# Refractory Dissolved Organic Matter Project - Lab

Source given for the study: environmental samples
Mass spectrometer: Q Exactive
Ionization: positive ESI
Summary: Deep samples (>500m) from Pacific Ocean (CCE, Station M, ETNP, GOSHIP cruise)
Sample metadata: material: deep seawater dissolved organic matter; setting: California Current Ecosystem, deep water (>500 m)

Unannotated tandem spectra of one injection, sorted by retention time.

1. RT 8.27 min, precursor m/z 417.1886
M/Z;rel. int.
293.154;3
297.147;3
311.164;4
325.142;4
339.159;4
339.195;5
357.169;7
357.206;5
371.226;4
373.196;5
385.159;5
399.175;5
399.218;5
417.186;100

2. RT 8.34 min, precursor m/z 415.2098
M/Z;rel. int.
295.168;6
312.289;9
323.163;7
337.178;10
351.231;6
355.153;9
355.189;12
369.204;9
371.186;6
383.151;8
383.182;9
397.199;11
397.240;7
415.215;100

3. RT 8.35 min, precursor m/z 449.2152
M/Z;rel. int.
179.105;38
215.106;39
223.095;39
255.137;50
269.152;40
311.163;41
329.174;50
339.159;69
371.188;62
389.199;44
399.182;46
413.193;51
417.191;100
431.202;67

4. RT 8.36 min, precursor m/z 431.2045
M/Z;rel. int.
298.273;5
311.165;6
325.181;4
339.165;4
343.154;6
353.176;6
357.171;4
367.197;4
371.186;8
385.199;4
399.181;8
413.188;5
413.242;4
431.208;100

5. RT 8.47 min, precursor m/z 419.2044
M/Z;rel. int.
267.138;5
271.134;4
281.154;4
299.164;5
309.149;5
323.166;5
327.160;7
341.176;7
345.174;5
359.187;8
369.170;4
387.181;7
401.193;7
419.208;100

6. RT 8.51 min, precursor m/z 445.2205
M/Z;rel. int.
121.100;65
297.148;60
325.179;71
339.195;89
349.176;83
353.174;82
367.190;100
381.205;69
385.204;87
395.185;68
413.153;95
413.197;71
427.211;59
427.249;70

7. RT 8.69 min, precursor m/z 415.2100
M/Z;rel. int.
295.168;6
309.185;4
323.164;4
337.179;7
341.173;5
355.154;5
355.191;8
369.206;5
371.185;4
383.148;4
383.185;9
397.195;7
397.242;6
415.213;100

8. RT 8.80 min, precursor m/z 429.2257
M/Z;rel. int.
309.183;55
323.164;67
323.200;63
341.174;57
351.195;93
355.190;60
369.167;73
369.205;100
383.221;60
385.197;64
393.204;54
397.160;75
397.201;64
411.215;82

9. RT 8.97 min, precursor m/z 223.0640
M/Z;rel. int.
145.064;14
169.064;12
181.101;13
187.054;14
189.069;16
193.064;25
195.116;32
198.045;10
199.053;8
203.048;50
208.088;9
208.124;12
211.054;27
217.064;100

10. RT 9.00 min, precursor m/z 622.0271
M/Z;rel. int.
331.954;2
353.956;2
393.968;3
413.979;2
415.972;3
455.986;3
475.991;4
477.987;10
540.004;28
558.012;6
622.026;100

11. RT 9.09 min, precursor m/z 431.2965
M/Z;rel. int.
149.095;2
325.177;2
325.214;2
339.157;3
339.193;2
353.173;2
353.209;3
371.181;3
385.237;2
395.220;3
399.174;4
399.216;3
413.230;2
431.293;100

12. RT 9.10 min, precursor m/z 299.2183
M/Z;rel. int.
211.111;2
211.148;2
225.126;2
239.106;2
239.142;6
239.177;3
243.138;2
253.158;2
257.153;2
267.137;2
271.169;2
281.153;3
281.189;2
299.220;100

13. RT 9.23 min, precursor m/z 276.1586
M/Z;rel. int.
275.080;6
275.999;17
276.092;66
276.158;100
276.269;1

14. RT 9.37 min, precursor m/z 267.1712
M/Z;rel. int.
98.984;87
155.046;9
197.131;11
207.101;75
207.116;13
211.110;9
211.148;13
221.132;9
225.127;12
235.095;64
239.105;8
239.141;12
249.128;13
267.174;100

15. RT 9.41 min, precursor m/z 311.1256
M/Z;rel. int.
142.938;100
160.949;6
209.155;5
223.124;7
237.129;8
237.164;5
251.107;5
251.143;11
251.164;5
255.151;10
279.137;8
283.169;5
293.152;6
311.129;77

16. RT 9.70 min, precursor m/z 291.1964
M/Z;rel. int.
203.105;4
217.103;4
231.101;5
235.069;12
249.184;100
259.132;4
263.142;5
271.018;6
273.186;5
279.022;4
281.037;8
285.033;6
289.027;5
291.197;76

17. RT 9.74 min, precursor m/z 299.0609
M/Z;rel. int.
197.095;38
211.146;36
225.126;73
225.162;58
239.105;38
239.142;100
239.178;47
243.136;42
253.156;44
257.154;37
267.137;43
281.153;57
281.189;36
284.116;36

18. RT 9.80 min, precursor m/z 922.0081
M/Z;rel. int.
89.095;4
117.071;4
139.035;4
160.137;4
190.106;4
206.118;4
213.085;4
217.079;4
221.972;4
334.138;4
565.959;14
677.982;12
789.995;13
922.006;100

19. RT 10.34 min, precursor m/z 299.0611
M/Z;rel. int.
81.070;60
95.085;47
97.101;90
109.101;71
123.116;64
137.132;54
201.241;73
225.128;65
225.164;73
239.107;81
239.143;100
239.181;89
253.196;67
281.155;63

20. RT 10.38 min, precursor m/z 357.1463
M/Z;rel. int.
91.057;1
236.129;1
240.230;1
287.005;1
314.040;1
315.048;2
357.146;100

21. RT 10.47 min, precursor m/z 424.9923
M/Z;rel. int.
107.065;1
121.060;1
247.146;2
250.135;1
253.972;1
276.901;1
326.065;1
328.063;1
346.075;1
357.146;2
368.930;1
399.404;1
409.969;1
424.992;100

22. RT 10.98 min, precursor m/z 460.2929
M/Z;rel. int.
53.037;31
75.974;24
76.970;21
78.040;23
80.077;26
149.098;23
219.875;25
261.781;25
278.210;100
428.729;27

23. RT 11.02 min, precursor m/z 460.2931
M/Z;rel. int.
110.977;9
129.882;9
207.124;9
246.187;9
304.303;9
315.195;9
316.198;26
348.979;9
372.260;13
381.916;9
387.923;8
400.328;9
406.778;8
428.322;100

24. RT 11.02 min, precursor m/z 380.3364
M/Z;rel. int.
89.059;16
97.113;7
124.020;8
129.974;8
133.085;20
158.065;7
178.842;8
195.121;10
219.183;9
233.772;8
287.184;8
308.032;7
380.332;100

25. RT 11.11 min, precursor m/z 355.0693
M/Z;rel. int.
73.046;8
91.057;100
114.073;55
268.977;40
285.009;87
286.988;30
303.019;52
304.998;5
355.069;89

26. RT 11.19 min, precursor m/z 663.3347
M/Z;rel. int.
55.029;2
439.201;8
495.264;43
543.388;4
551.327;14
663.332;100

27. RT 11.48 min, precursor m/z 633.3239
M/Z;rel. int.
513.374;4
514.377;1
553.368;1
633.323;100

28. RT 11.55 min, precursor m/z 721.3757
M/Z;rel. int.
371.161;61
372.164;51
373.160;18
389.171;3
601.427;3
721.375;100

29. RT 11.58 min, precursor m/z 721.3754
M/Z;rel. int.
371.161;63
372.164;50
373.160;31
389.172;3
412.185;3
601.430;4
721.374;100

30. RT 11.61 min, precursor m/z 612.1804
M/Z;rel. int.
91.057;33
114.073;18
167.055;27
239.094;56
240.095;17
241.091;24
285.008;21
299.060;35
301.058;31
355.068;60
356.069;36
357.066;100
375.077;20
420.991;18

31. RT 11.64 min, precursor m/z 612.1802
M/Z;rel. int.
91.057;31
114.073;19
167.055;27
239.094;53
240.095;16
241.091;25
285.008;18
299.060;36
301.058;30
355.068;57
356.069;35
357.066;100
375.077;20
420.991;19

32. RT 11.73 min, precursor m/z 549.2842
M/Z;rel. int.
61.031;5
77.899;2
79.031;2
83.074;2
200.829;3
261.881;2
277.284;2
286.892;3
338.943;3
371.163;6
379.991;2
453.349;2
521.296;6
549.283;100

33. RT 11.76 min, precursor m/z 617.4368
M/Z;rel. int.
58.944;5
74.989;4
122.002;3
155.891;3
158.858;4
171.104;3
219.173;3
290.083;4
341.266;11
400.690;3
439.394;3
559.288;8
577.837;3
617.434;100

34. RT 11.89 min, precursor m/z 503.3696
M/Z;rel. int.
55.930;5
93.060;2
167.054;5
187.113;2
239.093;2
298.261;2
299.061;7
344.977;4
359.261;2
367.190;4
385.176;24
402.460;2
426.204;4
503.373;100

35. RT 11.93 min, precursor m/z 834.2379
M/Z;rel. int.
91.057;25
167.055;54
225.042;27
239.094;85
240.094;24
241.091;21
299.060;100
300.061;36
301.058;43
355.068;81
356.069;38
357.066;60
359.027;43
361.025;26

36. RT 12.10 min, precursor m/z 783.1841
M/Z;rel. int.
86.908;4
86.913;1
87.019;4
178.042;1
236.822;1
336.658;1
342.653;1
425.697;1
485.384;1
525.033;1
552.616;1
638.076;1
781.191;3
783.183;100

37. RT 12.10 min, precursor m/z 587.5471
M/Z;rel. int.
586.536;1
587.363;1
587.427;15
587.546;100

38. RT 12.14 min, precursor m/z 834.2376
M/Z;rel. int.
91.057;26
167.055;55
225.042;28
239.094;89
240.095;24
299.061;100
300.061;39
301.058;45
355.069;89
356.069;41
357.067;56
359.027;44
360.027;23
361.025;31

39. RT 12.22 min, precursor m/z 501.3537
M/Z;rel. int.
80.948;14
125.929;5
144.834;5
150.808;5
243.196;4
284.825;5
324.110;4
385.177;98
399.212;5
419.930;4
426.201;5
447.693;5
480.382;5
501.358;100

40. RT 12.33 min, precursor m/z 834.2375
M/Z;rel. int.
91.057;25
167.055;52
225.042;28
239.094;85
240.095;24
241.092;22
299.061;100
300.061;36
301.058;41
355.069;91
356.069;37
357.067;55
359.027;48
361.026;29

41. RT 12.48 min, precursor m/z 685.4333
M/Z;rel. int.
670.410;1
685.433;100

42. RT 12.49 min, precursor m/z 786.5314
M/Z;rel. int.
85.990;8
164.059;7
185.029;7
216.956;8
228.853;6
354.311;7
424.776;7
528.998;7
560.500;6
570.026;7
588.433;6
608.809;7
704.823;7
786.536;100

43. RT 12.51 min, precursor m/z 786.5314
M/Z;rel. int.
52.945;4
54.903;5
74.874;5
146.832;5
158.073;6
219.866;6
222.117;6
324.135;5
411.858;6
434.524;6
561.852;6
566.804;8
661.113;6
786.537;100

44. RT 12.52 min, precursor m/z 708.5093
M/Z;rel. int.
55.029;5
227.199;4
439.201;9
495.263;93
551.326;100
607.388;38
663.452;4

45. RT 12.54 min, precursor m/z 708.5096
M/Z;rel. int.
55.030;6
439.200;11
495.263;100
551.326;74
607.389;22

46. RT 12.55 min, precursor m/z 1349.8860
M/Z;rel. int.
685.432;48
686.436;100
687.439;50
728.469;5

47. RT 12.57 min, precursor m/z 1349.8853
M/Z;rel. int.
63.915;5
124.030;5
195.031;5
206.805;5
252.132;6
350.797;5
427.678;5
493.163;6
545.584;5
553.897;5
602.928;5
685.432;49
686.435;100
687.440;58

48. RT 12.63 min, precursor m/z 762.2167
M/Z;rel. int.
91.057;34
167.055;60
169.052;24
225.042;25
239.094;38
241.091;28
299.060;68
300.061;50
301.058;100
302.059;29
359.027;30
360.028;32
361.025;69
362.026;22

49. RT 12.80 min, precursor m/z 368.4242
M/Z;rel. int.
190.149;1
325.196;1
339.214;1
353.227;1
353.690;1
368.424;100

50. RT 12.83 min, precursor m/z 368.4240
M/Z;rel. int.
133.101;1
368.423;100

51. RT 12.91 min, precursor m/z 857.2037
M/Z;rel. int.
91.096;1
95.133;5
185.093;1
192.863;1
209.801;1
233.248;1
352.302;1
481.022;1
531.556;1
553.998;1
576.131;1
598.671;1
797.119;1
857.202;100

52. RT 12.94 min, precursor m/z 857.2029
M/Z;rel. int.
81.060;1
95.132;4
161.974;1
182.107;1
194.929;1
210.268;1
311.289;1
319.768;1
367.304;1
445.455;1
673.926;1
853.894;1
855.200;3
857.202;100

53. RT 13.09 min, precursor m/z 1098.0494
M/Z;rel. int.
88.098;7
138.999;7
410.724;7
559.515;49
560.517;100
561.522;56
585.530;8
650.311;7
671.275;7
683.195;7
699.852;7
744.069;7
924.113;8
1087.628;7

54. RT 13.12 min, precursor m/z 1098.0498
M/Z;rel. int.
60.092;6
203.890;7
287.828;8
343.307;7
350.932;7
444.081;7
491.451;7
546.771;7
559.514;43
560.518;100
561.521;50
707.739;6
785.453;6
873.247;7

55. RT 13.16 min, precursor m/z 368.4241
M/Z;rel. int.
333.341;1
353.226;1
368.423;100

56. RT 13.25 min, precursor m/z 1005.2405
M/Z;rel. int.
66.980;3
114.934;3
128.075;3
155.818;3
195.059;3
334.750;3
354.237;3
382.369;4
462.990;3
566.644;3
628.829;4
655.122;4
727.356;4
1005.237;100

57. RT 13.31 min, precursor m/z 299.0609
M/Z;rel. int.
52.908;11
57.060;10
83.964;11
99.035;10
165.042;9
232.224;10
255.157;10
275.316;10
278.216;11
282.277;100

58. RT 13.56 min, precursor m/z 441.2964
M/Z;rel. int.
86.052;13
120.027;11
138.115;11
171.003;20
189.015;16
245.193;10
290.259;11
315.120;14
315.153;100
324.325;11
379.673;11
404.369;11
427.803;11

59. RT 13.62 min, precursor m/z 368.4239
M/Z;rel. int.
185.028;1
368.423;100

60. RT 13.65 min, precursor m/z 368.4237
M/Z;rel. int.
353.229;1
368.423;100
